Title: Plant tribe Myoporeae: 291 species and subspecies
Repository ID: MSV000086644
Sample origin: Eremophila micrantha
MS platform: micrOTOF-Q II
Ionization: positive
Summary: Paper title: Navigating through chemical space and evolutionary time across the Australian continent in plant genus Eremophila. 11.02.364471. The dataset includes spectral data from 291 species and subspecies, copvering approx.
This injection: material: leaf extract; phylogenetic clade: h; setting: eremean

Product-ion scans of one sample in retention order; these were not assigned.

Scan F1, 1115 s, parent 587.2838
mass/charge | intensity
131.0488 | 973
153.0546 | 104
167.0311 | 497
179.0322 | 119
253.1940 | 111
271.0944 | 191
271.1336 | 91
283.0943 | 999
284.1008 | 155
299.1894 | 91
421.2275 | 172
422.2497 | 95
447.2064 | 78
447.2451 | 77
551.2775 | 185
569.2902 | 682
570.2982 | 221
571.3071 | 311

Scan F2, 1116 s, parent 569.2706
mass/charge | intensity
103.0545 | 116
131.0490 | 911
132.0502 | 73
167.0343 | 155
179.0330 | 340
271.1058 | 130
283.0965 | 999
284.1023 | 266
297.0995 | 77
421.2348 | 110
447.2267 | 76
465.2408 | 105
466.2132 | 72
523.3320 | 84
524.3042 | 82
551.2719 | 133
552.2853 | 102
553.3724 | 72

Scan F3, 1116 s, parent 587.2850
mass/charge | intensity
131.0493 | 883
167.0349 | 235
179.0380 | 181
205.0450 | 78
271.0981 | 235
283.0943 | 969
284.0960 | 216
297.1127 | 86
299.1934 | 78
349.2213 | 83
421.2314 | 152
447.2177 | 83
465.2268 | 173
551.2797 | 210
552.2880 | 107
569.2857 | 999
570.2908 | 404
571.3027 | 175

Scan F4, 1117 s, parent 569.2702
mass/charge | intensity
131.0494 | 999
132.0559 | 101
147.1137 | 110
153.0516 | 134
179.0324 | 357
231.0680 | 67
253.1948 | 146
271.1162 | 108
283.0950 | 843
284.0972 | 153
285.1186 | 73
401.1374 | 69
420.2305 | 74
447.2134 | 90
465.2175 | 373
466.2401 | 92
551.2734 | 238
552.2787 | 98

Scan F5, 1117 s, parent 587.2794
mass/charge | intensity
131.0490 | 769
132.0486 | 161
167.0335 | 84
179.0342 | 150
271.1022 | 93
281.2070 | 73
283.0955 | 999
284.0946 | 146
421.2328 | 116
447.2084 | 113
465.2271 | 182
523.2751 | 70
551.2745 | 175
551.3333 | 96
552.2927 | 68
569.2957 | 684
570.3022 | 332
571.2977 | 154

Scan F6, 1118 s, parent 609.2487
mass/charge | intensity
131.0766 | 999
219.1548 | 799
291.1920 | 753
323.1198 | 876
458.2487 | 922
490.2236 | 784

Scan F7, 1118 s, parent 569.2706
mass/charge | intensity
103.0510 | 71
131.0486 | 925
132.0500 | 68
153.0622 | 66
167.0355 | 74
179.0318 | 381
253.1958 | 109
281.1931 | 112
283.0945 | 999
284.0982 | 174
297.0939 | 76
297.1360 | 61
401.1792 | 67
421.2484 | 61
447.2036 | 78
465.2291 | 130
466.2285 | 105
551.2723 | 121

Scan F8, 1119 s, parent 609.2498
mass/charge | intensity
175.1102 | 689
285.2137 | 844
301.2116 | 788
303.2195 | 816
405.2560 | 689
593.2863 | 999

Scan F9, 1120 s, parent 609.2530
mass/charge | intensity
185.1401 | 475
287.2331 | 572
291.2167 | 999
301.1993 | 495
336.3443 | 543
339.1149 | 601

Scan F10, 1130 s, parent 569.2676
mass/charge | intensity
103.0543 | 88
131.0489 | 999
132.0521 | 92
135.1056 | 77
149.1201 | 72
153.0553 | 107
179.0364 | 228
271.0971 | 85
281.1851 | 79
283.0970 | 700
284.0936 | 231
297.1030 | 90
387.1724 | 69
421.2494 | 74
447.2306 | 95
465.2314 | 109
466.2403 | 77
551.2804 | 96

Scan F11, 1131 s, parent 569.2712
mass/charge | intensity
131.0487 | 999
132.0504 | 60
153.0571 | 73
161.0904 | 66
179.0354 | 269
189.1272 | 81
267.1025 | 62
271.1285 | 97
281.1895 | 214
283.0959 | 918
284.0982 | 203
347.1208 | 74
363.1633 | 66
421.2228 | 106
447.2132 | 127
465.2202 | 183
551.2678 | 194
552.2789 | 69

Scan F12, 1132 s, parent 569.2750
mass/charge | intensity
103.0536 | 74
117.1019 | 67
123.1111 | 71
131.0487 | 999
132.0483 | 196
153.0613 | 89
177.0771 | 63
179.0332 | 313
227.1750 | 61
245.1053 | 60
271.0902 | 101
283.0980 | 787
284.0972 | 125
421.2366 | 80
465.2290 | 249
523.2960 | 67
551.2833 | 226
569.2823 | 265

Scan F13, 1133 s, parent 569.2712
mass/charge | intensity
109.1036 | 92
116.0619 | 51
131.0496 | 741
132.0544 | 85
135.1280 | 50
153.0531 | 92
179.0332 | 203
225.1513 | 52
241.0732 | 65
283.0952 | 999
284.0926 | 176
347.1226 | 76
421.2451 | 67
447.2148 | 98
465.2244 | 146
523.2850 | 59
551.2935 | 136
552.2871 | 56

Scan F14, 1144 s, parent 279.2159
mass/charge | intensity
67.0541 | 799
69.0705 | 94
79.0573 | 78
81.0703 | 661
82.0712 | 60
83.0846 | 53
91.0525 | 67
93.0698 | 119
95.0844 | 999
97.1013 | 72
107.0837 | 147
109.0995 | 566
110.1065 | 65
121.1016 | 69
123.1160 | 322
137.1288 | 81
159.1134 | 70
199.1163 | 51

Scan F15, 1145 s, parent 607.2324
mass/charge | intensity
291.2825 | 999
590.4651 | 897

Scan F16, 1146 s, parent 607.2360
mass/charge | intensity
269.2289 | 590
284.1313 | 619
287.0610 | 510
519.4781 | 500
547.2406 | 999
579.2560 | 680
580.2885 | 600

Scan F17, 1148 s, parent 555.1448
mass/charge | intensity
71.0836 | 48
95.0839 | 40
121.1074 | 41
131.0471 | 37
155.0120 | 70
167.0378 | 37
179.0405 | 52
193.0139 | 233
211.0191 | 45
257.0834 | 80
271.1079 | 48
279.2209 | 59
283.0956 | 248
284.1090 | 137
285.0912 | 61
297.0743 | 999
298.0738 | 164
313.2764 | 55

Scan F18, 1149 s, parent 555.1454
mass/charge | intensity
123.1190 | 28
131.0489 | 26
137.1308 | 24
155.0089 | 54
163.1154 | 23
193.0127 | 237
194.0163 | 30
239.2579 | 23
257.0796 | 57
261.2733 | 23
271.0923 | 23
279.2366 | 34
283.0967 | 191
284.1003 | 107
297.0750 | 999
297.1932 | 35
298.0804 | 212
337.1241 | 24

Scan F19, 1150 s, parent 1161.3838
mass/charge | intensity
607.2598 | 999
608.2574 | 540
608.4803 | 48
609.2643 | 153

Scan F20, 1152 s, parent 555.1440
mass/charge | intensity
131.0475 | 42
193.0160 | 198
257.0840 | 57
283.1054 | 60
284.1019 | 28
297.0756 | 999
298.0750 | 184
299.0818 | 38

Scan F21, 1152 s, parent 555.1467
mass/charge | intensity
131.0515 | 22
193.0132 | 251
194.0155 | 21
211.0253 | 28
257.0795 | 34
271.0999 | 27
283.1006 | 41
283.1400 | 25
297.0760 | 999
297.1797 | 20
298.0783 | 170
401.0721 | 20

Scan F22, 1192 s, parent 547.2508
mass/charge | intensity
103.0521 | 108
131.0484 | 999
132.0502 | 94
153.0557 | 112
172.2162 | 78
179.0301 | 221
205.0494 | 253
206.0519 | 76
271.0893 | 101
283.0948 | 937
284.1021 | 112
309.1105 | 273
381.2047 | 95
407.1871 | 126
483.2636 | 135
494.2404 | 81
511.2470 | 184
530.2817 | 84

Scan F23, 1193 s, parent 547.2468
mass/charge | intensity
103.0539 | 129
131.0486 | 999
132.0524 | 105
153.0591 | 116
179.0345 | 266
205.0524 | 188
213.1654 | 95
254.8956 | 214
283.0989 | 949
284.1040 | 279
309.1121 | 259
407.1859 | 126
425.1889 | 115
483.2508 | 107
493.2491 | 99
511.2479 | 280
511.3105 | 111
512.2499 | 134

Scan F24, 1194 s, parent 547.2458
mass/charge | intensity
103.0516 | 150
131.0488 | 702
153.0605 | 126
179.0339 | 180
202.1735 | 79
205.0491 | 243
213.1672 | 136
271.1042 | 97
283.0945 | 999
284.0978 | 139
309.1008 | 174
310.1122 | 100
381.1960 | 149
407.1904 | 119
408.1917 | 78
511.2422 | 248
512.2172 | 74
521.5896 | 87

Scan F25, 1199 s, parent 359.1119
mass/charge | intensity
91.0537 | 172
92.0610 | 31
227.0780 | 49
243.0439 | 46
255.0660 | 999
256.0693 | 235
256.1219 | 51

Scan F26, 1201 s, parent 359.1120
mass/charge | intensity
91.0536 | 153
131.0491 | 23
212.0663 | 29
227.0748 | 25
255.0646 | 999
256.0672 | 159
257.0679 | 25
317.1108 | 22

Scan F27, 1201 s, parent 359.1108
mass/charge | intensity
91.0543 | 130
103.0799 | 41
121.0713 | 47
177.0215 | 64
185.0587 | 39
187.0736 | 40
255.0662 | 999
256.0636 | 191
273.0897 | 50

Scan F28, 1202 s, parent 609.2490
mass/charge | intensity
547.2130 | 613
551.2371 | 602
578.3079 | 556
591.2491 | 999

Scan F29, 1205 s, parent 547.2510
mass/charge | intensity
95.0859 | 85
131.0491 | 999
132.0482 | 91
179.0321 | 357
205.0520 | 259
213.1961 | 78
271.0920 | 96
283.0956 | 998
284.1005 | 270
309.1137 | 285
379.2012 | 92
381.1962 | 102
407.1935 | 226
425.1819 | 78
483.2527 | 93
484.2582 | 90
511.2512 | 200
529.2692 | 72

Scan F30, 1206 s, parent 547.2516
mass/charge | intensity
131.0495 | 980
132.0503 | 111
153.0517 | 109
179.0313 | 301
205.0457 | 187
213.1625 | 76
283.0965 | 999
284.0959 | 208
309.1101 | 191
310.1106 | 105
337.1285 | 66
381.1968 | 149
407.1810 | 208
483.2469 | 136
493.2306 | 63
511.2521 | 294
512.2431 | 115
529.2646 | 77

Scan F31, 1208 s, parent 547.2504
mass/charge | intensity
103.0554 | 87
131.0493 | 942
132.0518 | 142
153.0521 | 127
179.0324 | 362
205.0513 | 249
213.1671 | 71
271.0864 | 83
283.0969 | 999
284.0991 | 174
309.1118 | 441
310.1083 | 100
379.1852 | 97
381.2049 | 130
407.1842 | 168
483.2516 | 148
511.2477 | 274
512.2407 | 107

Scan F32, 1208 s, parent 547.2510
mass/charge | intensity
103.0563 | 88
131.0504 | 856
153.0522 | 135
179.0322 | 261
205.0499 | 295
213.1700 | 68
241.1504 | 83
271.0970 | 74
283.0976 | 999
284.0978 | 213
309.1142 | 298
379.1891 | 66
381.2018 | 143
407.1829 | 231
425.2005 | 65
483.2512 | 150
511.2424 | 291
512.2577 | 120

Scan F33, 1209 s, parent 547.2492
mass/charge | intensity
131.0481 | 883
132.0545 | 67
153.0571 | 98
179.0316 | 224
205.0510 | 189
213.1639 | 71
271.1016 | 102
283.0970 | 999
284.0980 | 129
309.1129 | 244
379.1883 | 60
381.2111 | 128
407.1751 | 214
425.1897 | 67
483.2434 | 87
511.2389 | 208
511.3609 | 56
512.2514 | 74

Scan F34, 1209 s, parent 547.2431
mass/charge | intensity
131.0493 | 999
132.0488 | 165
153.0552 | 182
179.0305 | 337
205.0478 | 368
213.1626 | 76
271.0952 | 166
283.0958 | 869
284.0971 | 244
309.1116 | 475
310.1156 | 59
379.1974 | 58
381.2065 | 138
407.1809 | 188
425.1892 | 78
483.2429 | 79
511.2442 | 182
512.2498 | 57

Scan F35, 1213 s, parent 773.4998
mass/charge | intensity
121.1038 | 51
135.1189 | 66
241.1992 | 47
259.2046 | 240
261.2249 | 62
333.2387 | 145
335.2567 | 326
336.2693 | 66
391.3149 | 58
593.4462 | 135
594.5291 | 51
611.4679 | 999
612.4653 | 480
613.4863 | 93
639.3939 | 54
738.4890 | 58
755.5087 | 80
756.5183 | 73

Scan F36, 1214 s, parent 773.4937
mass/charge | intensity
129.0512 | 49
161.1322 | 67
165.1686 | 56
175.1569 | 49
217.1876 | 51
241.1891 | 55
259.2040 | 275
317.2477 | 55
331.2292 | 66
333.2370 | 226
335.2561 | 325
593.4446 | 79
611.4705 | 999
612.4664 | 565
613.4556 | 151
719.4578 | 52
737.5172 | 63
755.4893 | 61

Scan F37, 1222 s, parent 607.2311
mass/charge | intensity
93.0695 | 462
287.0969 | 420
547.2432 | 999
555.4043 | 563

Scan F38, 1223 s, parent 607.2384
mass/charge | intensity
145.1024 | 365
157.0841 | 403
335.2731 | 485
519.2338 | 373
547.2282 | 999

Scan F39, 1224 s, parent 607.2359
mass/charge | intensity
109.1022 | 550
257.1695 | 550
257.2198 | 595
283.2156 | 651
287.2290 | 550
516.4037 | 550
547.2277 | 999
548.2197 | 674

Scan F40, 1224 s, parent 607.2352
mass/charge | intensity
269.2213 | 772
313.2507 | 999
547.2356 | 945
563.5939 | 666
589.4821 | 679
590.4728 | 719

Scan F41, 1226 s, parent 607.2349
mass/charge | intensity
159.1302 | 663
163.1370 | 610
199.1307 | 526
337.1008 | 526
547.2459 | 799
587.4557 | 515
588.0326 | 568
589.4265 | 642
589.4888 | 788
590.4474 | 999

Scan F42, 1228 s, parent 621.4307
mass/charge | intensity
95.0819 | 119
105.0689 | 126
109.1015 | 98
159.1135 | 120
175.1458 | 103
201.1607 | 134
255.2111 | 234
257.2254 | 342
273.2191 | 388
274.2239 | 149
285.2268 | 316
286.2243 | 101
301.2144 | 298
585.4352 | 148
603.4388 | 999
604.4389 | 576
604.5555 | 140
605.4319 | 129

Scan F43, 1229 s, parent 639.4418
mass/charge | intensity
111.1147 | 111
131.0900 | 121
145.0999 | 153
199.1474 | 134
201.1610 | 127
255.2061 | 217
257.2278 | 246
267.1978 | 140
273.2209 | 413
274.2247 | 163
283.2012 | 197
285.2249 | 370
301.2126 | 598
302.2169 | 121
603.4349 | 999
604.4549 | 457
605.4515 | 124
621.4404 | 136

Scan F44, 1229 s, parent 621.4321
mass/charge | intensity
109.1000 | 76
131.0868 | 108
145.1001 | 126
159.1147 | 69
187.1501 | 72
201.1637 | 92
255.2106 | 219
257.2246 | 254
273.2218 | 241
274.2287 | 102
285.2216 | 319
301.2145 | 332
557.4233 | 86
585.4195 | 109
603.4373 | 999
604.4391 | 409
605.4378 | 112
621.4388 | 82

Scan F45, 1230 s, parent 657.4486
mass/charge | intensity
91.0532 | 86
109.1007 | 101
131.0886 | 79
145.0985 | 156
171.1132 | 80
187.1496 | 83
199.1555 | 85
201.1674 | 92
255.2126 | 177
257.2256 | 268
273.2195 | 483
274.2258 | 100
285.2222 | 377
301.2124 | 558
302.2195 | 129
603.4454 | 999
604.4545 | 575
605.4547 | 162

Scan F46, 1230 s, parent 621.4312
mass/charge | intensity
95.0853 | 90
131.0864 | 104
145.1033 | 144
149.0588 | 68
187.1472 | 80
201.1639 | 97
255.2074 | 315
257.2266 | 219
273.2203 | 364
274.2280 | 110
283.2039 | 68
285.2196 | 443
286.2286 | 68
301.2168 | 325
585.4257 | 96
603.4375 | 999
604.4425 | 447
605.4412 | 103

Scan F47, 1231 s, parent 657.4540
mass/charge | intensity
81.0685 | 59
145.1042 | 84
199.1436 | 59
255.2097 | 321
256.2121 | 91
257.2250 | 257
273.2197 | 450
285.2154 | 257
286.2208 | 67
301.2203 | 433
302.2147 | 84
303.2370 | 60
319.2432 | 60
585.4196 | 69
603.4374 | 999
604.4479 | 421
604.5374 | 112
605.4480 | 108

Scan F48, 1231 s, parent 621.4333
mass/charge | intensity
109.1016 | 81
145.1021 | 122
159.1173 | 70
187.1463 | 88
201.1613 | 121
255.2088 | 204
257.2243 | 292
273.2222 | 334
274.2212 | 87
285.2173 | 350
286.2249 | 66
301.2157 | 476
302.2187 | 76
557.4301 | 69
585.4302 | 106
603.4373 | 999
604.4403 | 459
605.4500 | 117

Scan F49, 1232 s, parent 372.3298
mass/charge | intensity
62.0601 | 999
69.0724 | 79
70.0286 | 103
71.0852 | 75
81.0692 | 83
83.0845 | 202
85.0994 | 63
88.0391 | 293
93.0709 | 99
97.0987 | 212
109.0976 | 69
121.1002 | 141
135.1178 | 83
149.1353 | 73
336.3315 | 97
337.3178 | 168
354.3324 | 372
355.3376 | 151

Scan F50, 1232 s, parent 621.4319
mass/charge | intensity
109.0989 | 82
131.0877 | 107
135.1139 | 68
145.1010 | 133
159.1163 | 84
199.1483 | 116
201.1616 | 146
245.1516 | 66
255.2055 | 192
257.2260 | 251
267.2094 | 72
273.2222 | 307
274.2252 | 97
285.2194 | 428
301.2165 | 402
585.4227 | 104
603.4407 | 999
604.4479 | 420

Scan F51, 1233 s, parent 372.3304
mass/charge | intensity
62.0598 | 999
69.0689 | 80
70.0275 | 125
71.0828 | 88
81.0687 | 114
83.0861 | 182
88.0400 | 403
95.0849 | 77
97.1018 | 174
111.0783 | 62
111.1175 | 105
121.1030 | 101
123.1163 | 72
135.1188 | 100
336.3366 | 63
337.3086 | 218
354.3369 | 369
355.3422 | 176

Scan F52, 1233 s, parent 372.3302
mass/charge | intensity
62.0598 | 999
67.0526 | 93
69.0695 | 225
70.0292 | 248
71.0823 | 120
81.0686 | 135
83.0848 | 262
85.1007 | 96
88.0384 | 557
97.0994 | 250
109.1015 | 96
111.1139 | 121
121.1019 | 131
135.1153 | 104
336.3219 | 232
337.3156 | 119
354.3340 | 701
355.3397 | 184

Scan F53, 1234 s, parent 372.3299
mass/charge | intensity
62.0595 | 999
69.0693 | 78
70.0273 | 84
71.0845 | 69
81.0689 | 94
83.0846 | 121
88.0387 | 300
97.1019 | 185
97.1275 | 62
109.1038 | 56
111.0815 | 74
111.1143 | 96
121.1005 | 120
135.1191 | 78
336.3221 | 107
337.3103 | 142
354.3355 | 497
355.3409 | 175

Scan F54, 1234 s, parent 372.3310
mass/charge | intensity
62.0599 | 999
69.0692 | 134
70.0282 | 193
71.0837 | 97
81.0710 | 85
83.0851 | 308
88.0415 | 306
95.0856 | 112
97.1002 | 158
111.1163 | 81
121.1007 | 188
135.1235 | 69
149.1351 | 86
275.2694 | 79
336.3262 | 267
337.3138 | 139
354.3349 | 614
355.3375 | 223

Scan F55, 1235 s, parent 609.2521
mass/charge | intensity
83.0787 | 276
237.1339 | 241
297.2131 | 340
549.2263 | 246
549.3926 | 266
591.2555 | 999
591.3484 | 502
592.2676 | 369
593.2834 | 330

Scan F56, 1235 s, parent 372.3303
mass/charge | intensity
62.0607 | 999
69.0695 | 209
70.0294 | 193
71.0855 | 109
81.0683 | 113
83.0849 | 174
88.0393 | 290
93.0715 | 92
95.0851 | 146
97.1011 | 152
111.1160 | 127
121.1016 | 129
135.1178 | 116
275.2697 | 66
336.3253 | 151
337.3177 | 75
354.3326 | 579
355.3368 | 132

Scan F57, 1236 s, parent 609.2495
mass/charge | intensity
489.5864 | 139
499.8604 | 146
531.2328 | 316
531.2943 | 162
531.4733 | 131
574.2479 | 154
591.2464 | 999
592.2684 | 743
593.2465 | 196
602.3807 | 188

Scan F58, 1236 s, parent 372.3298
mass/charge | intensity
62.0603 | 999
63.0640 | 96
69.0673 | 141
70.0284 | 213
71.0878 | 89
81.0694 | 111
83.0859 | 125
88.0393 | 461
95.0836 | 135
97.1007 | 243
107.0862 | 104
121.1003 | 168
149.1332 | 69
275.2821 | 81
336.3245 | 132
337.3149 | 152
354.3394 | 462
355.3469 | 111

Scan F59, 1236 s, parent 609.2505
mass/charge | intensity
227.8116 | 56
334.2718 | 62
501.2849 | 66
503.2310 | 61
522.3189 | 56
531.2356 | 100
532.2372 | 59
549.2446 | 62
550.2437 | 66
552.3780 | 52
559.2487 | 61
559.3004 | 84
560.2292 | 56
577.2396 | 111
591.2570 | 999
591.4066 | 90
592.2610 | 423
593.3235 | 55

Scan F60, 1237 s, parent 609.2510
mass/charge | intensity
531.2369 | 132
532.2240 | 74
532.2885 | 54
549.2799 | 85
550.2343 | 72
559.2277 | 186
591.2566 | 999
591.6280 | 55
592.2644 | 622
593.2585 | 127

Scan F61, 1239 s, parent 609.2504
mass/charge | intensity
531.2380 | 89
559.2323 | 107
577.2453 | 49
591.2592 | 999
592.2616 | 438
593.2524 | 68

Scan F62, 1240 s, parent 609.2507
mass/charge | intensity
531.2377 | 150
532.2330 | 71
550.2532 | 56
559.2311 | 122
591.2587 | 999
592.2570 | 414
593.2580 | 85

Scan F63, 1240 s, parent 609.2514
mass/charge | intensity
531.2426 | 139
532.2391 | 50
549.2493 | 56
550.2545 | 64
559.2311 | 130
591.2570 | 999
592.2577 | 361
593.2782 | 70

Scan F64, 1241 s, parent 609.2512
mass/charge | intensity
531.2399 | 141
532.2680 | 53
549.2484 | 49
559.2378 | 79
577.2670 | 49
591.2620 | 999
592.2609 | 380
593.2630 | 65

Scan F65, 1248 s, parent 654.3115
mass/charge | intensity
273.2189 | 56
301.2093 | 82
304.2660 | 53
581.2501 | 229
581.3565 | 60
582.2505 | 78
637.3044 | 999
637.4121 | 165
638.3136 | 269
639.3066 | 81
639.3900 | 52

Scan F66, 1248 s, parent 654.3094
mass/charge | intensity
199.1429 | 40
245.1443 | 62
301.2182 | 62
301.2769 | 48
361.2639 | 43
581.2347 | 294
582.2331 | 65
582.3418 | 66
601.4570 | 52
603.3948 | 42
637.3004 | 999
638.3076 | 262
638.4138 | 121
639.3236 | 77

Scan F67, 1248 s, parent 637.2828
mass/charge | intensity
135.0759 | 58
201.1719 | 75
285.2263 | 102
286.2308 | 89
287.1985 | 55
295.0957 | 77
299.2853 | 62
337.0378 | 72
525.1818 | 136
538.4068 | 58
581.2377 | 999
582.2399 | 254
601.7764 | 83
603.4217 | 62

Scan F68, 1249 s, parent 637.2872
mass/charge | intensity
89.0661 | 73
147.1190 | 56
173.1091 | 54
239.0425 | 53
245.1721 | 54
269.2232 | 74
301.2172 | 85
301.2522 | 112
525.1702 | 100
526.1936 | 64
581.2379 | 999
581.4411 | 60
582.2450 | 413
583.2419 | 122
583.3151 | 104
621.2953 | 63
621.4393 | 55

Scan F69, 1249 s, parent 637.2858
mass/charge | intensity
107.0795 | 54
179.1052 | 51
257.2103 | 60
301.1966 | 72
337.0240 | 53
486.8904 | 64
525.1746 | 144
526.1822 | 57
541.2614 | 69
581.2374 | 999
582.2460 | 370
583.2097 | 71
602.4205 | 81
603.4492 | 86

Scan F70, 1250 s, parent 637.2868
mass/charge | intensity
255.2867 | 51
525.1782 | 129
534.4443 | 50
580.0511 | 60
581.2436 | 999
582.2506 | 269
583.2438 | 48
583.2933 | 84
603.4407 | 94

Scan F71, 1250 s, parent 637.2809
mass/charge | intensity
123.9462 | 66
189.1383 | 64
257.2585 | 62
301.2198 | 68
393.0836 | 143
393.1717 | 65
394.1144 | 69
450.1055 | 66
525.1855 | 129
526.1810 | 65
581.2371 | 999
582.2480 | 280
583.2395 | 104
599.9374 | 62
603.4392 | 132

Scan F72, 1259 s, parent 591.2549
mass/charge | intensity
591.2615 | 999

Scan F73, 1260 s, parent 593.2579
mass/charge | intensity
133.0866 | 109
219.1631 | 105
247.1904 | 137
257.2315 | 143
285.2199 | 156
533.2436 | 105
591.2544 | 999
591.3503 | 344

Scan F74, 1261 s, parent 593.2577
mass/charge | intensity
257.2264 | 184
258.2206 | 150
263.2150 | 190
285.2262 | 156
285.2642 | 156
533.2323 | 250
556.3708 | 139
591.2628 | 999
